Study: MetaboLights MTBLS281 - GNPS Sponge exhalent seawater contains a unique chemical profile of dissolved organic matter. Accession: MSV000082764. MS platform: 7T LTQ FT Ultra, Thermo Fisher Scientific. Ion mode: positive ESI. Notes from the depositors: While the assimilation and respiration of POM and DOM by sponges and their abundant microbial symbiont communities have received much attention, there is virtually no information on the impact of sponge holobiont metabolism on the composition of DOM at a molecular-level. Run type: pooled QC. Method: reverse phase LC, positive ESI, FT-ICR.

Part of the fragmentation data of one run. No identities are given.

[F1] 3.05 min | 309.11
| m/z | rel. int. |
|---|---|
| 291.132 | 100 |
| 290.139 | 39 |
| 292.094 | 19 |
| 265.103 | 15 |
| 263.151 | 13 |
| 261.088 | 13 |
| 264.147 | 10 |
| 247.073 | 9 |
| 262.128 | 8 |
| 247.949 | 6 |
| 273.085 | 6 |
| 272.098 | 5 |
| 249.085 | 5 |
| 246.161 | 5 |
| 221.063 | 4 |
| 279.104 | 4 |
| 220.075 | 4 |

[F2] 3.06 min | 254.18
| m/z | rel. int. |
|---|---|
| 236.136 | 100 |
| 208.083 | 20 |
| 194.000 | 12 |
| 237.000 | 12 |
| 210.090 | 7 |
| 218.150 | 7 |
| 226.080 | 7 |
| 180.167 | 5 |
| 212.071 | 5 |
| 192.067 | 5 |
| 235.172 | 4 |
| 190.042 | 4 |
| 196.075 | 4 |
| 192.950 | 4 |
| 223.129 | 4 |
| 209.203 | 4 |
| 195.097 | 3 |

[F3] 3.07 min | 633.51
| m/z | rel. int. |
|---|---|
| 615.038 | 100 |
| 616.103 | 68 |
| 589.304 | 26 |
| 598.190 | 17 |
| 597.134 | 14 |
| 529.870 | 10 |
| 590.340 | 9 |
| 571.182 | 8 |
| 580.524 | 7 |
| 399.842 | 6 |
| 588.159 | 6 |
| 617.173 | 6 |
| 587.238 | 6 |
| 624.854 | 6 |
| 569.026 | 6 |
| 522.741 | 5 |
| 572.326 | 5 |
| 602.885 | 4 |
| 394.009 | 4 |
| 451.868 | 4 |
| 562.376 | 4 |
| 465.155 | 4 |
| 601.414 | 4 |
| 472.387 | 3 |
| 489.361 | 3 |
| 534.995 | 3 |
| 533.944 | 3 |

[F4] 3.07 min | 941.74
| m/z | rel. int. |
|---|---|
| 923.177 | 100 |
| 930.313 | 19 |
| 512.138 | 17 |
| 839.104 | 16 |
| 574.287 | 16 |
| 688.990 | 15 |
| 906.228 | 15 |
| 556.236 | 12 |
| 527.637 | 12 |
| 386.317 | 10 |
| 703.985 | 10 |
| 608.092 | 10 |
| 897.088 | 9 |
| 312.139 | 9 |
| 367.257 | 9 |
| 636.510 | 9 |
| 439.315 | 9 |
| 823.380 | 9 |
| 905.272 | 8 |
| 754.225 | 8 |
| 570.055 | 8 |
| 788.002 | 8 |
| 500.180 | 7 |
| 879.216 | 7 |
| 533.661 | 7 |
| 628.194 | 7 |
| 811.278 | 7 |
| 586.981 | 6 |

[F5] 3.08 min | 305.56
| m/z | rel. int. |
|---|---|
| 286.974 | 100 |
| 288.095 | 99 |
| 261.178 | 22 |
| 262.097 | 20 |
| 260.075 | 19 |
| 259.199 | 17 |
| 246.024 | 17 |
| 270.217 | 13 |
| 244.007 | 12 |
| 245.176 | 11 |
| 289.061 | 10 |
| 269.060 | 10 |
| 277.042 | 9 |
| 296.151 | 7 |
| 144.036 | 7 |
| 243.036 | 7 |
| 216.019 | 5 |
| 232.131 | 5 |
| 242.002 | 5 |
| 247.099 | 5 |
| 278.180 | 5 |
| 218.852 | 4 |
| 276.160 | 4 |
| 228.172 | 4 |
| 234.005 | 4 |
| 217.104 | 4 |
| 275.165 | 4 |
| 233.027 | 3 |

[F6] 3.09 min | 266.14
| m/z | rel. int. |
|---|---|
| 248.107 | 100 |
| 220.071 | 23 |
| 193.999 | 16 |
| 222.067 | 15 |
| 249.064 | 13 |
| 165.976 | 12 |
| 230.108 | 9 |
| 206.067 | 8 |
| 208.142 | 7 |
| 204.106 | 7 |
| 202.163 | 7 |
| 238.115 | 6 |
| 221.057 | 5 |
| 182.144 | 5 |
| 206.951 | 4 |
| 192.041 | 4 |
| 205.044 | 4 |
| 180.149 | 3 |
| 164.059 | 3 |
| 148.039 | 3 |

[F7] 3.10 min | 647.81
| m/z | rel. int. |
|---|---|
| 630.122 | 100 |
| 629.066 | 76 |
| 612.086 | 32 |
| 603.123 | 21 |
| 584.967 | 20 |
| 611.308 | 17 |
| 603.995 | 14 |
| 602.173 | 10 |
| 630.969 | 9 |
| 613.055 | 8 |
| 568.231 | 7 |
| 604.602 | 7 |
| 615.971 | 7 |
| 567.336 | 7 |
| 639.380 | 7 |
| 433.185 | 7 |
| 585.973 | 6 |
| 638.759 | 6 |
| 340.969 | 6 |
| 593.002 | 6 |
| 617.175 | 6 |
| 584.020 | 6 |
| 583.119 | 6 |
| 575.383 | 6 |
| 632.390 | 5 |
| 529.142 | 5 |
| 588.290 | 5 |
| 543.339 | 4 |

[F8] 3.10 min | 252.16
| m/z | rel. int. |
|---|---|
| 234.057 | 100 |
| 208.102 | 17 |
| 235.065 | 15 |
| 206.125 | 13 |
| 192.053 | 8 |
| 138.152 | 7 |
| 224.066 | 6 |
| 190.207 | 6 |
| 207.082 | 5 |
| 220.109 | 5 |
| 194.092 | 5 |
| 193.151 | 4 |
| 188.078 | 4 |
| 215.958 | 4 |
| 233.136 | 4 |
| 178.123 | 4 |
| 179.982 | 4 |
| 222.088 | 3 |

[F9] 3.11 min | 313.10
| m/z | rel. int. |
|---|---|
| 295.066 | 100 |
| 296.086 | 21 |
| 267.103 | 20 |
| 269.208 | 16 |
| 277.062 | 10 |
| 294.354 | 9 |
| 251.111 | 9 |
| 253.196 | 8 |
| 285.134 | 5 |
| 278.048 | 5 |
| 252.086 | 4 |
| 223.068 | 3 |
| 249.224 | 3 |

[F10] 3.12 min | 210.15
| m/z | rel. int. |
|---|---|
| 192.012 | 100 |
| 150.092 | 33 |
| 164.034 | 19 |
| 193.063 | 18 |
| 182.041 | 15 |
| 166.154 | 10 |
| 151.076 | 7 |
| 137.030 | 6 |
| 168.151 | 5 |
| 154.119 | 4 |
| 174.075 | 3 |
| 149.188 | 3 |

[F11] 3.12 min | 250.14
| m/z | rel. int. |
|---|---|
| 232.116 | 100 |
| 169.008 | 15 |
| 204.132 | 13 |
| 206.046 | 12 |
| 201.066 | 12 |
| 233.039 | 10 |
| 222.038 | 5 |
| 190.068 | 4 |
| 206.998 | 3 |
| 191.015 | 3 |
| 230.064 | 3 |

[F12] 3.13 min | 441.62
| m/z | rel. int. |
|---|---|
| 423.069 | 100 |
| 423.990 | 70 |
| 397.018 | 15 |
| 405.105 | 15 |
| 396.228 | 10 |
| 398.075 | 10 |
| 406.108 | 9 |
| 394.995 | 8 |
| 379.097 | 6 |
| 407.063 | 5 |
| 380.192 | 5 |
| 382.171 | 4 |
| 425.129 | 4 |
| 376.994 | 4 |
| 381.171 | 4 |
| 362.041 | 4 |
| 413.039 | 3 |

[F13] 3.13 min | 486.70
| m/z | rel. int. |
|---|---|
| 468.124 | 100 |
| 469.047 | 84 |
| 451.078 | 26 |
| 450.146 | 17 |
| 442.130 | 9 |
| 441.236 | 9 |
| 440.154 | 8 |
| 443.168 | 7 |
| 477.802 | 6 |
| 424.074 | 6 |
| 426.186 | 5 |
| 432.942 | 4 |
| 452.048 | 4 |
| 470.129 | 4 |

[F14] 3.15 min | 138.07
| m/z | rel. int. |
|---|---|
| 109.931 | 100 |
| 119.996 | 90 |
| 120.968 | 74 |
| 111.022 | 36 |
| 107.921 | 17 |
| 95.007 | 11 |
| 122.987 | 9 |
| 93.054 | 6 |
| 58.082 | 5 |
| 81.893 | 5 |
| 103.869 | 3 |

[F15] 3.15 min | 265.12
| m/z | rel. int. |
|---|---|
| 247.068 | 100 |
| 221.162 | 11 |
| 248.115 | 8 |
| 219.096 | 8 |
| 237.138 | 5 |
| 203.060 | 4 |
| 205.069 | 3 |
| 229.030 | 3 |

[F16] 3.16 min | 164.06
| m/z | rel. int. |
|---|---|
| 145.976 | 100 |
| 146.959 | 92 |
| 113.010 | 26 |
| 136.009 | 26 |
| 104.963 | 23 |
| 89.888 | 18 |
| 83.020 | 11 |
| 126.002 | 10 |
| 120.922 | 9 |
| 134.092 | 8 |
| 148.908 | 8 |
| 118.007 | 8 |
| 134.986 | 7 |
| 108.099 | 7 |
| 57.958 | 6 |
| 101.034 | 5 |
| 85.940 | 4 |
| 148.084 | 4 |
| 109.949 | 4 |

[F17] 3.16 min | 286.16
| m/z | rel. int. |
|---|---|
| 268.113 | 100 |
| 226.089 | 69 |
| 269.104 | 38 |
| 212.045 | 32 |
| 242.042 | 20 |
| 240.080 | 16 |
| 250.088 | 9 |
| 225.109 | 6 |
| 224.075 | 5 |
| 241.082 | 5 |
| 166.008 | 4 |
| 227.110 | 3 |
| 250.990 | 3 |
| 222.067 | 3 |
| 254.112 | 3 |

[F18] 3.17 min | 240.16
| m/z | rel. int. |
|---|---|
| 222.088 | 100 |
| 194.086 | 20 |
| 180.090 | 12 |
| 223.046 | 10 |
| 107.929 | 9 |
| 208.083 | 9 |
| 196.055 | 8 |
| 177.999 | 7 |
| 182.011 | 7 |
| 195.010 | 7 |
| 114.087 | 6 |
| 204.125 | 6 |
| 212.212 | 5 |
| 162.093 | 4 |
| 165.994 | 4 |
| 123.957 | 4 |
| 190.163 | 4 |
| 168.146 | 4 |
| 197.014 | 4 |
| 181.229 | 4 |
| 197.981 | 3 |
| 208.811 | 3 |

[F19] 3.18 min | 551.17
| m/z | rel. int. |
|---|---|
| 533.122 | 100 |
| 515.092 | 15 |
| 534.240 | 14 |
| 507.314 | 14 |
| 532.233 | 13 |
| 506.217 | 7 |
| 489.092 | 6 |
| 479.204 | 4 |
| 490.215 | 4 |
| 505.164 | 4 |
| 467.116 | 3 |

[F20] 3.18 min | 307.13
| m/z | rel. int. |
|---|---|
| 289.142 | 100 |
| 288.137 | 33 |
| 290.100 | 22 |
| 263.124 | 21 |
| 261.109 | 17 |
| 245.092 | 16 |
| 271.089 | 11 |
| 262.152 | 11 |
| 247.111 | 8 |
| 246.073 | 8 |
| 244.156 | 6 |
| 178.178 | 6 |
| 260.206 | 6 |
| 190.002 | 5 |
| 277.072 | 4 |
| 264.106 | 4 |
| 218.135 | 4 |
| 247.928 | 3 |
| 270.139 | 3 |
| 177.032 | 3 |
| 203.020 | 3 |

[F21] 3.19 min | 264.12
| m/z | rel. int. |
|---|---|
| 246.076 | 100 |
| 218.101 | 19 |
| 220.144 | 19 |
| 247.002 | 17 |
| 202.133 | 12 |
| 228.077 | 12 |
| 204.080 | 11 |
| 236.062 | 5 |
| 205.012 | 5 |
| 171.912 | 5 |
| 144.003 | 5 |
| 219.100 | 5 |
| 200.153 | 4 |
| 222.123 | 4 |
| 134.110 | 4 |
| 190.143 | 4 |
| 160.023 | 4 |
| 162.083 | 3 |
| 174.136 | 3 |
| 206.107 | 3 |

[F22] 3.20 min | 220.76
| m/z | rel. int. |
|---|---|
| 203.033 | 100 |
| 202.071 | 53 |
| 176.078 | 20 |
| 175.014 | 17 |
| 177.981 | 15 |
| 174.110 | 14 |
| 177.046 | 12 |
| 192.057 | 12 |
| 204.079 | 11 |
| 190.948 | 8 |
| 161.106 | 7 |
| 193.156 | 7 |
| 179.061 | 7 |
| 121.911 | 5 |
| 190.015 | 5 |
| 160.029 | 5 |
| 164.105 | 5 |
| 162.109 | 5 |
| 163.189 | 5 |
| 211.965 | 5 |
| 185.004 | 5 |
| 184.218 | 4 |
| 211.000 | 4 |
| 206.168 | 4 |
| 188.075 | 4 |
| 136.068 | 4 |
| 137.134 | 3 |
| 205.046 | 3 |

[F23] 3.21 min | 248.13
| m/z | rel. int. |
|---|---|
| 230.068 | 100 |
| 230.983 | 30 |
| 202.043 | 20 |
| 203.061 | 19 |
| 204.035 | 15 |
| 220.096 | 13 |
| 212.171 | 8 |
| 233.150 | 7 |
| 206.127 | 6 |
| 188.057 | 6 |
| 174.175 | 6 |
| 176.101 | 5 |
| 186.073 | 5 |
| 239.241 | 5 |
| 217.086 | 4 |
| 190.041 | 4 |
| 160.115 | 4 |
| 218.227 | 4 |
| 184.156 | 4 |
| 192.088 | 3 |

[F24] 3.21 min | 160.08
| m/z | rel. int. |
|---|---|
| 142.028 | 100 |
| 114.110 | 73 |
| 143.054 | 28 |
| 73.962 | 22 |
| 125.044 | 14 |
| 118.906 | 14 |
| 130.895 | 12 |
| 87.989 | 11 |
| 99.893 | 10 |
| 127.898 | 9 |
| 60.011 | 7 |
| 109.927 | 6 |
| 117.897 | 6 |
| 96.871 | 4 |
| 97.983 | 3 |
| 145.025 | 3 |

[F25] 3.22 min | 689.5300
| m/z | rel. int. |
|---|---|
| 671.060 | 100 |
| 672.113 | 47 |
| 645.205 | 22 |
| 653.305 | 14 |
| 644.550 | 11 |
| 646.214 | 10 |
| 649.143 | 8 |
| 628.340 | 7 |
| 627.266 | 7 |
| 662.183 | 6 |
| 654.203 | 6 |
| 524.079 | 6 |
| 617.151 | 5 |
| 652.748 | 5 |
| 673.113 | 5 |
| 352.191 | 5 |
| 397.239 | 4 |
| 643.078 | 4 |
| 635.857 | 4 |
| 498.158 | 4 |
| 635.283 | 4 |
| 595.248 | 4 |
| 647.271 | 3 |
| 596.375 | 3 |
| 475.101 | 3 |
| 600.273 | 3 |
| 609.138 | 3 |

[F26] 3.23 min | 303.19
| m/z | rel. int. |
|---|---|
| 285.120 | 100 |
| 286.075 | 35 |
| 258.099 | 20 |
| 259.009 | 20 |
| 256.969 | 16 |
| 148.027 | 14 |
| 284.242 | 14 |
| 129.963 | 12 |
| 244.109 | 11 |
| 260.178 | 11 |
| 241.068 | 10 |
| 275.094 | 9 |
| 271.036 | 8 |
| 242.167 | 8 |
| 267.071 | 8 |
| 294.037 | 8 |
| 180.036 | 7 |
| 216.208 | 6 |
| 242.957 | 6 |
| 101.908 | 6 |
| 228.925 | 6 |
| 182.096 | 5 |
| 231.152 | 5 |
| 274.118 | 5 |
| 268.131 | 5 |
| 96.992 | 4 |
| 214.163 | 4 |
| 240.114 | 4 |

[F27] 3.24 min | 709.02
| m/z | rel. int. |
|---|---|
| 691.171 | 100 |
| 690.135 | 67 |
| 665.317 | 35 |
| 664.115 | 26 |
| 692.172 | 18 |
| 673.130 | 17 |
| 663.143 | 16 |
| 662.348 | 15 |
| 396.969 | 13 |
| 671.955 | 9 |
| 648.093 | 9 |
| 524.108 | 9 |
| 502.322 | 7 |
| 678.311 | 7 |
| 342.220 | 6 |
| 492.292 | 6 |
| 651.211 | 6 |
| 680.929 | 6 |
| 629.396 | 5 |
| 334.944 | 5 |
| 646.781 | 5 |
| 488.212 | 5 |
| 394.331 | 5 |
| 461.081 | 5 |
| 674.070 | 5 |
| 396.163 | 5 |
| 552.492 | 4 |
| 580.219 | 4 |

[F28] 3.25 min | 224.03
| m/z | rel. int. |
|---|---|
| 206.078 | 100 |
| 205.074 | 55 |
| 180.109 | 12 |
| 178.097 | 10 |
| 207.022 | 9 |
| 177.120 | 7 |
| 194.014 | 7 |
| 162.950 | 6 |
| 182.942 | 6 |
| 182.001 | 5 |
| 164.145 | 5 |
| 161.971 | 5 |
| 164.972 | 5 |
| 195.931 | 5 |
| 195.025 | 4 |
| 179.089 | 4 |
| 181.175 | 3 |
| 166.040 | 3 |

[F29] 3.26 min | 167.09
| m/z | rel. int. |
|---|---|
| 120.974 | 100 |
| 119.928 | 14 |
| 110.955 | 13 |
| 148.963 | 8 |
| 149.921 | 8 |

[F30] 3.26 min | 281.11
| m/z | rel. int. |
|---|---|
| 263.064 | 100 |
| 262.198 | 15 |
| 237.107 | 13 |
| 235.119 | 12 |
| 281.108 | 11 |
| 245.037 | 11 |
| 264.068 | 9 |
| 219.076 | 7 |
| 221.133 | 6 |
| 220.107 | 6 |
| 234.121 | 6 |
| 236.077 | 5 |
| 206.993 | 5 |
| 195.112 | 4 |
| 222.177 | 4 |
| 193.111 | 4 |
| 134.030 | 3 |

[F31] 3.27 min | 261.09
| m/z | rel. int. |
|---|---|
| 244.008 | 100 |
| 243.075 | 69 |
| 171.912 | 58 |
| 215.072 | 34 |
| 242.128 | 25 |
| 217.175 | 15 |
| 216.061 | 15 |
| 219.016 | 13 |
| 233.109 | 11 |
| 218.086 | 7 |
| 200.965 | 6 |
| 232.084 | 6 |
| 214.053 | 5 |
| 189.159 | 5 |
| 199.990 | 5 |
| 224.942 | 5 |
| 252.183 | 4 |
| 229.022 | 4 |
| 203.160 | 3 |
| 202.120 | 3 |
| 156.061 | 3 |

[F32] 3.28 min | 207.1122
| m/z | rel. int. |
|---|---|
| 188.991 | 100 |
| 190.011 | 31 |
| 163.127 | 20 |
| 160.991 | 18 |
| 179.163 | 18 |
| 164.986 | 10 |
| 162.072 | 9 |
| 147.103 | 8 |
| 150.150 | 7 |
| 176.970 | 7 |
| 198.108 | 6 |
| 164.053 | 5 |
| 147.970 | 5 |
| 145.895 | 3 |
| 151.079 | 3 |
| 175.065 | 3 |
| 132.910 | 3 |

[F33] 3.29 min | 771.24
| m/z | rel. int. |
|---|---|
| 753.029 | 100 |
| 727.331 | 19 |
| 734.970 | 12 |
| 740.167 | 9 |
| 683.609 | 8 |
| 297.077 | 8 |
| 754.023 | 7 |
| 664.860 | 7 |
| 642.329 | 7 |
| 611.195 | 7 |
| 709.240 | 7 |
| 749.458 | 6 |
| 669.075 | 6 |
| 415.943 | 5 |
| 355.109 | 5 |
| 332.171 | 5 |
| 296.165 | 5 |
| 604.227 | 5 |
| 745.235 | 5 |
| 391.101 | 5 |
| 725.383 | 5 |
| 302.033 | 4 |
| 689.094 | 4 |
| 563.825 | 4 |
| 372.798 | 4 |
| 711.223 | 4 |
| 274.258 | 4 |
| 554.064 | 4 |

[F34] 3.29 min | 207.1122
| m/z | rel. int. |
|---|---|
| 190.012 | 100 |
| 162.005 | 17 |
| 163.990 | 16 |
| 190.943 | 14 |
| 180.013 | 10 |
| 138.086 | 8 |
| 166.082 | 7 |
| 172.189 | 6 |
| 165.066 | 6 |
| 166.843 | 6 |
| 148.077 | 6 |
| 83.938 | 5 |
| 193.048 | 4 |
| 162.966 | 4 |
| 179.179 | 4 |

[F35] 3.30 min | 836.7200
| m/z | rel. int. |
|---|---|
| 818.205 | 100 |
| 819.307 | 28 |
| 792.300 | 24 |
| 737.668 | 20 |
| 603.040 | 17 |
| 478.006 | 15 |
| 424.419 | 14 |
| 746.559 | 13 |
| 620.450 | 13 |
| 622.345 | 10 |
| 825.755 | 10 |
| 617.272 | 10 |
| 376.277 | 9 |
| 719.824 | 8 |
| 407.142 | 8 |
| 698.303 | 8 |
| 550.337 | 7 |
| 409.941 | 7 |
| 690.507 | 7 |
| 549.217 | 7 |
| 795.157 | 6 |
| 481.237 | 6 |
| 425.324 | 6 |
| 494.150 | 6 |
| 405.128 | 6 |
| 564.094 | 6 |
| 485.239 | 6 |
| 757.049 | 6 |

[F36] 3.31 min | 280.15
| m/z | rel. int. |
|---|---|
| 262.106 | 100 |
| 234.081 | 24 |
| 236.156 | 15 |
| 216.041 | 12 |
| 262.999 | 12 |
| 244.090 | 10 |
| 220.115 | 9 |
| 218.089 | 8 |
| 235.121 | 6 |
| 206.079 | 6 |
| 192.127 | 5 |
| 252.241 | 5 |
| 207.021 | 4 |
| 261.293 | 4 |
| 220.955 | 4 |
| 270.899 | 4 |
| 133.954 | 3 |
| 237.172 | 3 |

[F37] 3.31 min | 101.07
| m/z | rel. int. |
|---|---|
| 58.940 | 100 |
| 73.948 | 53 |
| 84.006 | 35 |
| 73.017 | 16 |
| 54.937 | 15 |
| 57.981 | 13 |
| 71.911 | 10 |
| 70.995 | 7 |

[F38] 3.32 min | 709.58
| m/z | rel. int. |
|---|---|
| 691.116 | 100 |
| 692.209 | 57 |
| 673.003 | 36 |
| 665.285 | 24 |
| 663.277 | 17 |
| 647.200 | 12 |
| 670.250 | 12 |
| 679.150 | 11 |
| 673.780 | 10 |
| 655.950 | 10 |
| 666.297 | 10 |
| 648.403 | 9 |
| 686.912 | 9 |
| 605.361 | 8 |
| 688.315 | 8 |
| 555.202 | 7 |
| 324.331 | 7 |
| 693.217 | 7 |
| 557.069 | 7 |
| 287.058 | 7 |
| 621.187 | 6 |
| 510.156 | 6 |
| 549.987 | 6 |
| 525.994 | 6 |
| 603.533 | 6 |
| 513.054 | 6 |
| 687.789 | 6 |
| 700.235 | 6 |

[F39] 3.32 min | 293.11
| m/z | rel. int. |
|---|---|
| 275.055 | 100 |
| 274.153 | 32 |
| 276.086 | 18 |
| 249.119 | 16 |
| 247.090 | 13 |
| 128.104 | 13 |
| 248.055 | 12 |
| 231.091 | 9 |
| 233.241 | 8 |
| 257.141 | 7 |
| 246.100 | 6 |
| 232.163 | 6 |
| 200.962 | 5 |
| 234.150 | 5 |
| 265.143 | 5 |
| 230.100 | 5 |
| 206.109 | 5 |
| 263.077 | 4 |
| 203.095 | 4 |
| 264.118 | 3 |
| 229.189 | 3 |

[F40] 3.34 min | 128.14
| m/z | rel. int. |
|---|---|
| 82.931 | 100 |
| 110.937 | 74 |
| 100.929 | 10 |
| 72.037 | 7 |
| 85.868 | 4 |
| 99.985 | 3 |

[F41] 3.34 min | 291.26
| m/z | rel. int. |
|---|---|
| 128.019 | 100 |
| 273.052 | 31 |
| 274.112 | 19 |
| 247.167 | 7 |
| 245.087 | 7 |
| 248.092 | 4 |
| 256.137 | 4 |
| 246.116 | 3 |

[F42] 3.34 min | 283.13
| m/z | rel. int. |
|---|---|
| 265.070 | 100 |
| 266.039 | 24 |
| 264.131 | 17 |
| 237.185 | 13 |
| 239.121 | 12 |
| 247.070 | 10 |
| 222.208 | 8 |
| 221.141 | 7 |
| 219.118 | 6 |
| 238.091 | 6 |
| 183.096 | 6 |
| 164.988 | 5 |
| 223.239 | 5 |
| 255.125 | 4 |
| 224.161 | 4 |
| 246.197 | 4 |
| 211.009 | 4 |
| 195.250 | 3 |
| 236.123 | 3 |
| 248.215 | 3 |
| 220.084 | 3 |
| 251.103 | 3 |

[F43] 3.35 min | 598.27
| m/z | rel. int. |
|---|---|
| 580.064 | 100 |
| 581.094 | 23 |
| 562.069 | 14 |
| 554.128 | 9 |
| 562.870 | 7 |
| 536.196 | 6 |
| 589.197 | 6 |
| 376.248 | 5 |
| 394.208 | 4 |
| 579.000 | 4 |
| 551.916 | 4 |
| 553.299 | 3 |
| 483.058 | 3 |
| 566.375 | 3 |

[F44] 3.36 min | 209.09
| m/z | rel. int. |
|---|---|
| 192.017 | 100 |
| 190.998 | 39 |
| 163.090 | 9 |
| 181.056 | 5 |
| 149.057 | 4 |
| 165.004 | 4 |
| 151.101 | 4 |
| 150.099 | 3 |
| 164.019 | 3 |

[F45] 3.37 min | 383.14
| m/z | rel. int. |
|---|---|
| 365.041 | 100 |
| 366.048 | 18 |
| 337.075 | 17 |
| 347.039 | 13 |
| 339.052 | 8 |
| 321.231 | 6 |
| 323.222 | 6 |
| 319.139 | 5 |
| 338.148 | 4 |
| 340.063 | 4 |
| 355.130 | 4 |
| 348.008 | 3 |

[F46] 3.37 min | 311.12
| m/z | rel. int. |
|---|---|
| 293.078 | 100 |
| 294.021 | 20 |
| 267.123 | 14 |
| 265.045 | 14 |
| 153.057 | 12 |
| 274.982 | 9 |
| 249.056 | 7 |
| 251.106 | 6 |
| 281.113 | 4 |
| 248.096 | 4 |
| 283.102 | 4 |
| 266.159 | 3 |
| 301.995 | 3 |

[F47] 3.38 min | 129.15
| m/z | rel. int. |
|---|---|
| 82.911 | 100 |
| 110.980 | 64 |
| 111.984 | 61 |
| 88.021 | 28 |
| 96.862 | 12 |
| 86.963 | 10 |
| 99.122 | 6 |

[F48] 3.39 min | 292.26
| m/z | rel. int. |
|---|---|
| 128.031 | 100 |
| 129.089 | 94 |
| 274.055 | 58 |
| 275.064 | 26 |
| 248.134 | 13 |
| 246.100 | 11 |
| 256.036 | 9 |
| 232.117 | 8 |
| 264.210 | 6 |
| 231.040 | 5 |
| 247.051 | 5 |
| 230.099 | 5 |
| 249.226 | 4 |
| 228.074 | 4 |

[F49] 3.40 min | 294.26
| m/z | rel. int. |
|---|---|
| 276.114 | 100 |
| 128.060 | 64 |
| 129.063 | 59 |
| 277.071 | 43 |
| 250.141 | 18 |
| 248.035 | 14 |
| 234.192 | 12 |
| 249.041 | 11 |
| 258.123 | 10 |
| 233.105 | 8 |
| 232.212 | 7 |
| 266.089 | 7 |
| 251.055 | 6 |
| 235.162 | 6 |
| 206.060 | 5 |
| 285.053 | 4 |
| 230.193 | 4 |
| 212.090 | 4 |
| 259.201 | 3 |
| 252.011 | 3 |

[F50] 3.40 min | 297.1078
| m/z | rel. int. |
|---|---|
| 279.043 | 100 |
| 278.135 | 18 |
| 280.060 | 11 |
| 251.013 | 9 |
| 253.107 | 9 |
| 237.081 | 9 |
| 261.077 | 6 |
| 252.092 | 4 |
| 235.145 | 4 |
| 233.207 | 4 |
| 269.123 | 3 |

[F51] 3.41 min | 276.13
| m/z | rel. int. |
|---|---|
| 258.129 | 100 |
| 259.086 | 33 |
| 230.096 | 33 |
| 232.115 | 17 |
| 216.020 | 9 |
| 240.117 | 9 |
| 231.066 | 9 |
| 186.166 | 7 |
| 248.016 | 7 |
| 204.202 | 5 |
| 267.271 | 5 |
| 217.155 | 5 |
| 234.070 | 5 |
| 202.110 | 4 |
| 211.866 | 4 |
| 172.091 | 3 |
| 233.277 | 3 |
